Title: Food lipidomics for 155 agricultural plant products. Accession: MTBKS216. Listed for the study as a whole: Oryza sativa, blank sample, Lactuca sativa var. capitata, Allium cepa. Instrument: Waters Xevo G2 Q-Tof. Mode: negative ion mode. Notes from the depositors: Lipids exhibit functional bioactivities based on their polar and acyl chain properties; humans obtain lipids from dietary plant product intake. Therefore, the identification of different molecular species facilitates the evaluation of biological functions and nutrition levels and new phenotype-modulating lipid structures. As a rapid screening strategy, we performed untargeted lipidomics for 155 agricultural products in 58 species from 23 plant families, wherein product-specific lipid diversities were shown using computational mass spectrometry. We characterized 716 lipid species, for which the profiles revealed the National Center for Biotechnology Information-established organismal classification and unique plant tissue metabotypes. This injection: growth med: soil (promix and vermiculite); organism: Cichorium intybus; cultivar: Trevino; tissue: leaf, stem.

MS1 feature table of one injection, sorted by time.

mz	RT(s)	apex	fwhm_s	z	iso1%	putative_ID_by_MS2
178.844	5	1.1e3	3	-	-
178.842	9	1.3e3	8	-	-
146.968	14	7.4e2	1	-	-
341.109	15	1.9e3	4	-	-
179.057	15	1.1e3	2	-	-
409.128	15	2.0e3	7	-	-
128.959	15	1.1e3	2	-	-
519.071	15	1.0e3	2	-	-
213.091	16	9.4e2	3	-	-
257.082	16	3.0e3	6	-	-
409.131	16	2.0e3	5	1	22
393.177	16	1.2e3	4	1	19
447.094	16	2.4e3	7	1	18
387.157	16	1.6e3	4	-	-
179.055	16	1.0e3	4	-	-
393.181	16	9.8e2	3	-	-
129.019	17	1.3e3	4	-	-
175.021	17	8.5e2	4	-	-
173.009	17	1.2e4	3	1	6
142.999	17	7.6e3	4	-	-
193.050	17	1.6e3	6	-	-
137.024	18	4.8e3	6	-	-
112.988	18	3.9e3	5	1	5
347.026	18	2.2e3	3	-	-
219.052	18	1.2e3	3	-	-
421.208	19	3.3e3	7	1	18
477.124	19	1.9e3	2	-	-
339.058	19	1.1e3	6	-	-
463.090	20	1.3e3	8	-	-
438.200	20	1.1e3	3	-	-
411.181	20	1.8e3	4	-	-
227.130	23	2.0e3	8	1	24
176.844	23	9.0e2	15	-	-
178.843	23	1.8e3	7	-	-
182.923	24	7.6e2	4	-	-
329.117	24	7.5e2	4	-	-
180.925	25	7.7e2	3	-	-
183.139	26	1.1e3	7	-	-
213.150	26	2.3e4	9	-	-
195.139	27	8.1e2	7	-	-
214.154	28	3.5e3	8	1	18
180.840	34	9.0e2	13	-	-
176.843	43	9.0e2	8	-	-
178.840	47	1.6e3	3	-	-
176.843	54	1.1e3	2	-	-
219.842	57	1.0e3	2	-	-
176.842	59	1.0e3	4	-	-
176.845	66	8.9e2	2	-	-
178.842	71	1.7e3	24	-	-
219.846	74	7.6e2	5	-	-
721.363	76	3.1e3	10	1	40
311.168	76	8.2e2	3	-	-
675.361	76	1.3e3	10	-	-
219.847	85	8.1e2	3	-	-
471.351	85	7.6e2	6	-	-
178.842	86	1.4e3	25	-	-
481.257	89	1.2e3	5	-	-
552.283	89	1.1e3	4	-	-
638.173	90	8.7e2	10	-	-
325.186	92	1.5e3	5	-	-
176.843	92	1.3e3	14	-	-
100.934	94	8.7e2	13	-	-
277.217	95	2.5e3	6	-	-
559.313	96	2.1e4	11	1	33
513.308	96	7.2e3	5	1	28
549.284	96	5.3e3	10	1	36
576.303	96	2.9e3	5	1	38
158.976	96	8.8e2	6	-	-
476.276	98	8.7e2	3	-	-
476.279	103	1.1e3	4	-	-
180.841	104	8.5e2	3	-	-
339.200	106	1.1e3	4	-	-
561.329	108	1.2e3	4	1	24
485.283	108	1.3e4	4	1	38
699.382	110	1.2e3	4	-	-
219.846	112	7.8e2	11	-	-
180.842	112	8.3e2	3	-	-
561.331	113	1.3e3	4	1	41
178.843	115	1.4e3	2	-	-
180.840	115	7.7e2	7	-	-
452.278	116	1.6e3	4	1	25
176.844	120	1.1e3	25	-	-
178.840	120	1.3e3	2	-	-
219.847	122	8.4e2	3	-	-
658.412	123	7.8e2	3	-	-
915.494	124	2.4e3	3	-	-
537.326	126	1.3e3	3	-	-
176.842	126	9.2e2	5	-	-
197.807	128	7.5e2	2	-	-
610.373	130	6.4e3	5	1	36
493.293	130	5.2e3	4	1	25
550.350	130	8.3e2	3	1	40
176.842	132	9.5e2	4	-	-
158.976	135	1.0e3	1	-	-
178.842	136	1.6e3	23	-	-
660.425	136	2.2e3	4	1	42
753.443	140	8.2e3	4	1	44
707.437	140	7.4e2	3	-	-
770.444	140	4.4e3	4	1	46
743.411	140	3.3e3	4	1	34
867.422	140	9.2e2	3	1	76
805.409	140	8.0e2	4	-	-
180.840	140	7.8e2	12	-	-
455.353	141	5.9e3	4	1	40
178.841	142	1.4e3	6	-	-
100.934	143	1.1e3	17	-	-
765.447	143	1.0e3	4	-	-
277.218	143	4.1e3	3	1	20
180.840	145	7.6e2	4	-	-
782.461	145	1.7e3	3	1	43
645.417	146	3.8e3	4	1	46
197.809	146	9.4e2	2	-	-
176.845	148	8.1e2	5	-	-
636.425	148	3.8e3	3	1	35
637.421	149	1.3e3	4	-	-
746.461	150	3.8e3	3	1	40
652.420	151	1.4e3	3	1	25
645.415	153	1.7e3	5	1	48
635.399	154	1.7e3	4	-	-
634.408	154	2.8e3	4	-	-
100.933	155	8.2e2	5	-	-
872.529	156	7.6e2	5	1	48
453.340	157	1.4e3	3	-	-
851.517	157	1.1e3	8	-	-
841.490	157	7.6e2	3	-	-
784.477	158	4.4e3	4	1	47
868.507	159	9.8e2	2	-	-
178.842	160	1.4e3	40	-	-
279.234	160	5.0e3	3	1	22
100.934	161	1.1e3	12	-	-
645.416	162	1.3e3	3	-	-
997.574	163	1.1e3	5	1	61
798.490	167	1.1e3	4	1	46
798.500	167	1.2e3	2	1	43
760.476	167	6.3e3	4	1	47	C39H71NO11P-
176.845	170	9.5e2	10	-	-
695.473	171	9.2e2	2	-	-
255.234	173	2.7e3	3	-	-
180.839	173	8.4e2	2	-	-
158.976	174	9.0e2	12	-	-
774.489	176	1.9e3	4	1	48
852.516	177	1.4e3	4	1	61
851.514	177	1.5e3	4	-	-
833.510	177	1.2e3	4	-	-
789.516	177	2.0e3	4	1	50
835.523	178	5.7e3	4	1	42
823.477	178	8.0e2	6	1	58
825.494	179	2.3e3	6	1	65
281.250	179	1.3e3	3	-	-
837.536	179	7.9e2	4	-	-
197.808	179	9.2e2	8	-	-
787.509	180	9.0e2	2	1	62
455.340	181	1.0e4	5	1	29
456.341	181	2.7e3	5	-	-
176.845	182	9.7e2	6	-	-
823.470	184	9.8e2	3	1	47
671.468	184	1.1e3	7	-	-
842.559	185	7.8e2	4	-	-
858.554	185	2.6e3	3	1	45
176.842	186	8.9e2	2	-	-
109.040	187	8.9e2	2	-	-
811.472	187	9.0e2	2	1	70
835.524	188	1.8e3	4	1	48
734.478	189	2.3e3	4	1	51
610.404	189	1.3e3	2	1	55
619.424	189	7.7e3	4	1	44
609.397	189	1.4e3	3	-	-
936.447	191	8.6e2	8	-	-
837.486	192	1.4e5	4	1	55
935.453	194	2.1e3	4	-	-
853.492	194	1.9e3	5	1	55
787.472	194	1.7e3	6	-	-
834.550	194	1.6e3	5	1	53
176.844	195	7.9e2	29	-	-
597.394	196	7.6e2	4	1	48
607.425	197	5.3e3	6	1	38
619.423	197	1.3e4	4	1	43
609.398	197	2.4e3	4	1	48
736.495	198	8.2e3	4	1	39	C41H72NO8P [M-H]-
813.486	198	7.2e3	5	1	55
765.469	198	8.2e2	5	-	-
633.436	199	1.0e3	6	-	-
766.481	199	8.5e2	4	-	-
283.264	201	2.1e3	4	1	23
1143.640	201	1.8e3	3	-	-
839.502	202	5.8e4	4	1	56
483.370	202	3.6e3	7	1	27
801.487	202	2.9e3	5	1	57
967.576	202	1.4e3	5	-	-
937.471	202	1.1e3	6	-	-
621.439	204	2.3e4	7	1	45
855.506	204	6.6e3	5	1	51	PI 36:5, C45H77O13P [M-H]-
611.409	206	2.7e3	7	1	41
789.485	207	1.2e3	5	1	26
955.564	207	9.0e2	7	-	-
738.511	208	1.1e4	7	1	32	C41H74NO8P [M-H]-
705.451	209	6.4e3	6	1	55
981.581	211	2.0e5	7	1	57
815.501	211	1.7e5	7	1	48
935.576	211	1.8e4	7	1	55
